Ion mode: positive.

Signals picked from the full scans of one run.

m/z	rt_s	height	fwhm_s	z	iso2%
143.962	5	2.1e1	3	-	-
112.957	5	1.5e1	5	-	-
186.957	6	2.4e1	7	-	-
158.004	7	2.4e1	11	-	-
143.959	14	2.5e1	21	-	-
186.956	15	1.8e1	3	-	-
145.930	17	2.0e1	5	-	-
112.956	19	1.5e1	8	-	-
130.966	21	4.6e1	14	-	-
158.001	22	1.9e1	7	-	-
186.954	25	2.5e1	7	-	-
145.932	27	2.3e1	4	-	-
128.951	28	4.3e1	10	-	-
130.965	30	4.1e1	9	1	-
135.945	30	1.8e1	6	-	-
117.936	31	2.3e1	14	-	-
145.929	33	2.0e1	4	-	-
128.954	35	3.3e1	7	-	-
130.968	36	3.8e1	8	-	-
117.937	37	2.4e1	4	-	-
186.954	39	2.0e1	3	-	-
146.168	41	4.6e1	4	-	-
556.853	42	6.5e1	3	-	-
296.944	42	5.4e1	4	-	-
784.806	42	4.5e1	3	-	-
482.851	42	3.9e1	2	-	-
898.787	42	3.2e1	4	-	-
759.820	42	2.9e1	4	-	-
713.788	42	2.1e1	4	-	-
270.944	43	7.7e1	4	-	-
441.876	43	7.6e1	4	-	-
215.916	43	7.6e1	3	-	-
256.942	43	7.2e1	4	-	-
269.949	43	6.5e1	4	-	-
525.903	43	5.9e1	3	-	-
481.849	43	5.7e1	3	-	-
300.902	43	5.1e1	3	-	-
755.842	43	5.0e1	3	-	-
327.898	43	4.6e1	4	-	-
105.005	43	4.5e1	4	-	-
450.897	43	4.3e1	4	-	-
123.044	43	4.1e1	3	-	-
783.813	43	3.9e1	3	-	-
130.020	43	3.6e1	2	-	-
732.741	43	3.2e1	3	-	-
587.819	43	3.2e1	3	-	-
271.943	43	3.1e1	3	-	-
583.889	43	2.9e1	4	-	-
567.833	43	2.3e1	3	-	-
354.926	43	2.2e1	4	-	-
273.966	43	2.0e1	3	-	-
635.815	43	2.0e1	3	-	-
336.918	43	1.6e1	3	-	-
452.900	43	5.2e1	4	-	-
483.849	43	4.5e1	3	-	-
498.903	43	4.4e1	3	-	-
117.947	43	4.3e1	5	-	-
785.802	43	4.3e1	4	-	-
115.990	43	3.1e1	3	-	-
152.036	43	2.7e1	4	-	-
170.068	43	2.4e1	2	-	-
616.850	43	2.3e1	4	-	-
886.763	43	1.4e1	4	-	-
524.897	44	6.9e1	3	-	-
452.895	44	4.1e1	4	-	-
149.957	44	2.4e1	3	-	-
473.819	44	1.8e1	3	-	-
100.025	44	5.1e1	5	-	-
190.911	47	7.2e1	3	-	-
462.763	48	6.4e1	2	-	-
971.468	48	6.3e1	3	-	-
1030.464	48	4.9e1	2	-	-
120.065	51	6.3e1	3	-	-
149.066	51	7.4e1	4	-	-
214.060	51	5.3e1	3	-	-
510.795	51	3.7e1	3	-	-
221.029	52	3.1e1	3	-	-
111.045	55	3.5e1	3	-	-
271.082	55	7.4e1	3	-	-
514.128	55	6.5e1	3	-	-
441.097	56	7.0e1	4	-	-
666.180	56	5.8e1	3	-	-
152.057	56	5.6e1	3	-	-
677.177	56	5.0e1	2	-	-
204.089	56	4.8e1	3	-	-
109.030	56	4.4e1	3	-	-
112.052	56	4.2e1	3	-	-
133.062	56	4.1e1	9	-	-
115.040	56	3.6e1	3	-	-
129.057	56	3.6e1	3	-	-
1741.498	56	2.5e1	2	-	-
157.015	56	2.2e1	6	-	-
885.231	56	7.5e1	5	-	-
174.077	56	7.1e1	3	-	-
664.186	56	6.6e1	3	-	-
1751.027	56	6.4e1	2	-	-
1578.481	56	5.8e1	3	-	-
690.184	56	5.6e1	2	-	-
820.247	56	5.5e1	3	-	-
516.188	56	5.0e1	3	-	-
696.217	56	4.6e1	4	-	-
1579.991	56	4.2e1	3	-	-
106.049	56	4.0e1	8	-	-
133.058	56	3.4e1	9	-	-
478.149	56	3.2e1	3	-	-
448.166	57	7.0e1	8	-	-
613.152	57	6.8e1	3	-	-
696.204	57	6.7e1	6	-	-
381.633	57	5.7e1	4	-	-
541.136	57	4.1e1	4	-	-
558.077	57	3.4e1	5	-	-
832.280	57	3.1e1	3	-	-
134.047	57	7.2e1	15	-	-
265.015	57	6.0e1	5	-	-
739.145	57	6.0e1	7	-	-
229.155	57	5.9e1	3	-	-
1141.235	57	4.7e1	7	-	-
777.125	57	2.5e1	2	-	-
264.027	58	6.8e1	5	-	-
247.043	58	5.5e1	7	-	-
455.013	58	5.0e1	7	-	-
576.090	58	3.9e1	5	-	-
836.129	58	3.3e1	5	-	-
1581.282	58	4.4e1	5	-	-
143.035	58	2.2e1	5	-	-
1239.187	59	6.5e1	3	-	-
280.948	59	7.8e1	3	-	-
965.160	59	4.3e1	3	-	-
625.067	59	3.0e1	4	-	-
613.159	59	2.7e1	3	-	-
1241.180	59	2.6e1	4	-	-
861.103	60	4.2e1	6	-	-
276.122	60	2.3e1	3	-	-
258.112	60	2.3e1	5	-	-
897.073	60	3.2e1	3	-	-
553.050	60	2.3e1	6	-	-
799.115	61	4.1e1	7	-	-
210.936	61	1.9e1	6	-	-
482.015	61	1.9e1	4	-	-
384.082	61	6.9e1	5	-	-
366.114	61	3.8e1	6	-	-
123.044	61	3.4e1	4	-	-
1240.179	61	2.9e1	4	-	-
1202.238	62	3.9e1	3	-	-
860.111	62	3.8e1	4	-	-
576.083	62	3.2e1	4	-	-
105.111	62	1.4e1	5	-	-
264.024	62	3.0e1	11	-	-
775.123	62	2.8e1	4	-	-
149.064	62	2.3e1	4	-	-
509.025	62	1.8e1	4	-	-
776.096	63	4.8e1	6	-	-
576.096	63	4.2e1	6	-	-
777.129	63	2.5e1	4	-	-
293.066	63	2.0e1	5	-	-
875.066	63	1.9e1	5	-	-
116.038	63	1.5e1	10	-	-
1140.244	63	1.5e1	4	-	-
837.121	63	5.5e1	10	-	-
448.157	63	3.8e1	3	-	-
354.103	63	2.2e1	4	-	-
343.126	63	1.7e1	3	-	-
739.155	64	5.3e1	8	-	-
348.073	64	2.6e1	5	-	-
396.033	64	6.2e1	15	-	-
275.990	65	5.8e1	9	-	-
230.992	65	3.4e1	8	-	-
133.059	66	1.5e1	9	-	-
139.031	66	1.5e1	2	-	-
276.117	66	1.6e1	4	-	-
141.961	66	1.5e1	3	-	-
495.017	67	4.5e1	4	-	-
265.011	67	3.5e1	5	-	-
384.086	67	3.0e1	4	-	-
455.119	68	1.9e1	4	-	-
134.043	68	3.2e1	5	-	-
115.041	68	1.9e1	4	-	-
157.012	69	2.6e1	6	-	-
189.037	69	2.2e1	6	-	-
277.971	70	5.2e1	3	-	-
264.019	70	2.8e1	8	-	-
495.010	71	3.2e1	5	-	-
145.051	71	3.0e1	8	-	-
305.997	71	2.5e1	8	-	-
150.057	71	1.9e1	4	-	-
123.046	71	2.6e1	6	-	-
487.045	71	1.8e1	5	-	-
143.031	71	1.7e1	7	-	-
127.036	72	4.3e1	5	-	-
165.057	72	3.5e1	13	-	-
261.040	73	2.3e1	5	-	-
384.073	73	1.6e1	5	-	-
276.121	74	7.1e1	5	-	-
275.990	75	4.3e1	7	-	-
147.080	75	3.4e1	4	-	-
277.111	75	2.3e1	3	-	-
189.041	75	2.2e1	6	-	-
115.035	75	1.8e1	2	-	-
101.024	76	1.5e1	3	-	-
138.055	77	1.4e1	4	-	-
723.210	77	1.4e1	4	-	-
157.017	77	3.3e1	11	-	-
397.040	78	2.3e1	7	-	-
396.034	78	5.1e1	6	-	-
514.122	79	7.7e1	3	-	-
543.116	79	7.4e1	4	-	-
460.204	79	6.3e1	3	-	-
174.075	79	3.4e1	2	-	-
386.024	79	3.2e1	4	-	-
706.187	79	2.0e1	3	-	-
112.050	80	4.5e1	3	-	-
189.042	80	2.8e1	4	-	-
124.040	80	5.1e1	2	-	-
589.071	80	2.7e1	4	-	-
129.019	81	3.7e1	12	-	-
139.005	82	2.9e1	6	-	-
158.964	82	1.5e1	4	-	-
230.997	82	2.3e1	11	-	-
365.107	83	2.9e1	10	-	-
134.043	83	2.1e1	14	-	-
492.174	83	2.2e1	6	-	-
102.055	84	1.8e1	6	-	-
189.038	84	2.6e1	5	-	-
261.055	85	2.4e1	8	-	-
382.075	85	3.7e1	3	-	-
123.047	86	5.0e1	11	-	-
145.047	88	1.4e1	3	-	-
544.067	88	2.5e1	6	-	-
128.949	88	1.5e1	11	-	-
147.074	89	3.0e1	4	-	-
382.084	89	2.8e1	3	-	-
115.037	89	1.7e1	13	-	-
185.006	89	3.2e1	4	-	-
222.060	90	5.6e1	5	-	-
141.015	90	5.1e1	5	-	-
405.983	90	4.5e1	6	-	-
450.978	90	4.2e1	4	-	-
461.972	90	3.6e1	3	-	-
125.024	90	7.1e1	4	-	-
449.975	90	6.7e1	4	-	-
227.017	90	4.7e1	4	-	-
123.007	90	3.0e1	3	-	-
243.989	90	3.0e1	4	-	-
244.989	90	2.9e1	5	-	-
187.025	90	1.9e1	5	-	-
145.050	90	1.7e1	3	-	-
588.065	91	2.9e1	3	-	-
170.014	91	1.7e1	4	-	-
157.014	91	4.4e1	7	-	-
247.129	91	3.4e1	4	-	-
189.124	91	3.1e1	3	-	-
189.037	91	2.0e1	5	-	-
230.991	92	4.9e1	5	-	-
187.109	92	3.6e1	3	-	-
338.174	92	1.4e1	5	-	-
111.009	92	4.6e1	5	-	-
263.962	92	3.2e1	4	-	-
147.032	92	2.5e1	4	-	-
248.038	93	3.0e1	4	-	-
673.172	93	5.5e1	5	1	-
215.012	93	2.3e1	5	-	-
427.018	93	1.7e1	4	-	-
229.153	94	5.6e1	7	-	-
338.091	94	3.6e1	4	-	-
674.172	94	2.6e1	5	-	-
568.134	94	1.9e1	4	-	-
175.111	94	1.8e1	2	-	-
275.998	96	3.0e1	5	-	-
128.952	96	1.9e1	8	-	-
113.965	97	3.0e1	10	-	-
130.964	97	2.0e1	6	-	-
141.960	97	4.1e1	9	-	-
396.036	98	1.9e1	10	-	-
148.055	99	1.7e1	4	-	-
211.965	99	1.6e1	6	-	-
256.130	99	3.6e1	7	-	-
275.992	99	3.2e1	11	-	-
228.967	100	3.8e1	5	-	-
524.195	100	2.3e1	6	-	-
348.074	100	1.9e1	4	-	-
275.986	103	2.2e1	5	-	-
130.966	105	2.1e1	5	-	-
127.038	105	1.5e1	6	-	-
348.064	107	4.1e1	5	-	-
158.963	107	3.3e1	23	-	-
121.067	108	3.3e1	4	-	-
364.066	108	2.2e1	4	-	-
124.051	109	3.4e1	5	-	-
594.161	109	1.6e1	6	-	-
385.085	109	5.8e1	4	-	-
697.084	109	4.3e1	2	-	-
190.071	109	3.2e1	4	-	-
313.575	109	3.1e1	4	-	-
333.145	110	4.1e1	4	-	-
816.264	110	1.7e1	3	-	-
114.053	111	1.4e1	4	-	-
524.197	112	4.5e1	7	-	-
166.060	113	5.3e1	9	-	-
524.188	113	4.7e1	6	-	-
205.117	113	3.2e1	3	-	-
381.076	113	2.7e1	5	-	-
219.060	113	1.4e1	3	-	-
666.072	113	7.9e1	4	1	-
269.159	113	7.3e1	3	-	-
538.124	113	6.9e1	4	-	-
119.049	113	5.0e1	4	-	-
298.571	113	4.9e1	4	-	-
219.135	113	3.0e1	6	-	-
357.066	113	1.5e1	3	-	-
407.997	114	7.5e1	4	-	-
538.131	114	4.0e1	4	-	-
275.564	114	3.3e1	5	2	-
279.105	114	1.3e1	3	-	-
152.056	114	6.3e1	3	-	-
189.959	114	3.6e1	6	-	-
247.128	114	3.5e1	5	-	-
213.978	114	2.5e1	5	-	-
142.048	115	2.0e1	4	-	-
189.124	115	4.5e1	4	-	-
322.086	115	4.3e1	4	-	-
188.059	115	2.3e1	4	-	-
221.095	115	2.1e1	5	-	-
260.159	116	5.2e1	3	-	-
233.148	116	3.3e1	3	-	-
170.042	116	7.0e1	4	-	-
169.012	117	3.4e1	7	-	-
133.106	118	3.8e1	3	-	-
643.152	118	2.0e1	4	-	-
241.157	119	6.2e1	7	-	-
141.958	121	4.1e1	6	-	-
780.290	122	1.4e1	3	-	-
133.106	123	4.7e1	3	-	-
284.098	123	7.3e1	3	-	-
307.082	124	3.0e1	6	-	-
239.101	126	2.9e1	3	-	-
221.090	127	1.9e1	5	-	-
111.022	127	1.7e1	8	-	-
335.158	128	1.4e1	2	-	-
268.100	130	3.1e1	4	-	-
307.089	131	2.1e1	7	-	-
182.978	131	1.5e1	3	-	-
158.962	132	6.0e1	14	-	-
158.000	134	2.0e1	4	-	-
269.114	134	3.1e1	4	-	-
464.078	135	1.7e1	6	-	-
141.958	135	4.4e1	6	-	-
158.964	136	6.4e1	8	-	-
491.191	136	2.3e1	4	-	-
335.134	136	2.2e1	4	-	-
121.030	137	1.4e1	4	-	-
182.080	138	1.9e1	3	-	-
538.126	139	4.3e1	3	-	-
140.045	139	2.1e1	2	-	-
141.051	139	1.9e1	3	-	-
347.181	139	1.7e1	5	-	-
128.949	139	2.7e1	4	-	-
356.013	139	2.5e1	5	-	-
141.960	140	4.5e1	19	1	-
179.050	142	1.8e1	5	-	-
186.956	143	2.1e1	8	-	-
376.157	143	1.6e1	3	-	-
111.982	144	1.3e1	3	-	-
535.132	145	2.9e1	3	-	-
321.096	145	4.5e1	3	-	-
113.964	146	5.4e1	29	-	-
158.004	146	2.3e1	13	-	-
169.053	147	3.4e1	4	-	-
128.954	148	3.9e1	16	-	-
116.073	149	1.7e1	4	-	-
116.068	150	2.4e1	4	-	-
434.161	154	4.6e1	3	-	-
103.056	154	3.6e1	3	-	-
745.364	155	2.5e1	4	-	-
137.061	156	4.9e1	3	-	-
338.109	156	1.9e1	4	-	-
368.097	157	5.0e1	3	-	-
434.153	157	4.2e1	3	-	-
113.965	157	5.2e1	20	-	-
186.959	157	2.2e1	9	-	-
295.130	158	3.0e1	2	-	-
158.001	158	2.0e1	11	-	-
203.136	159	5.5e1	4	-	-
137.023	159	2.2e1	3	-	-
385.121	159	4.6e1	3	-	-
382.173	159	4.0e1	4	-	-
274.176	159	2.8e1	3	-	-
132.104	159	1.4e1	3	-	-
369.997	160	6.7e1	4	-	-
227.106	160	3.7e1	4	-	-
130.009	160	1.5e1	4	-	-
130.968	161	3.9e1	47	-	-
158.004	162	2.6e1	16	-	-
308.090	163	5.3e1	3	-	-
202.105	163	4.5e1	3	-	-
304.192	163	1.9e1	4	-	-
281.154	164	4.1e1	4	-	-
331.192	164	2.1e1	5	-	-
141.960	165	4.2e1	19	-	-
360.215	165	2.2e1	5	-	-
111.018	166	2.1e1	4	-	-
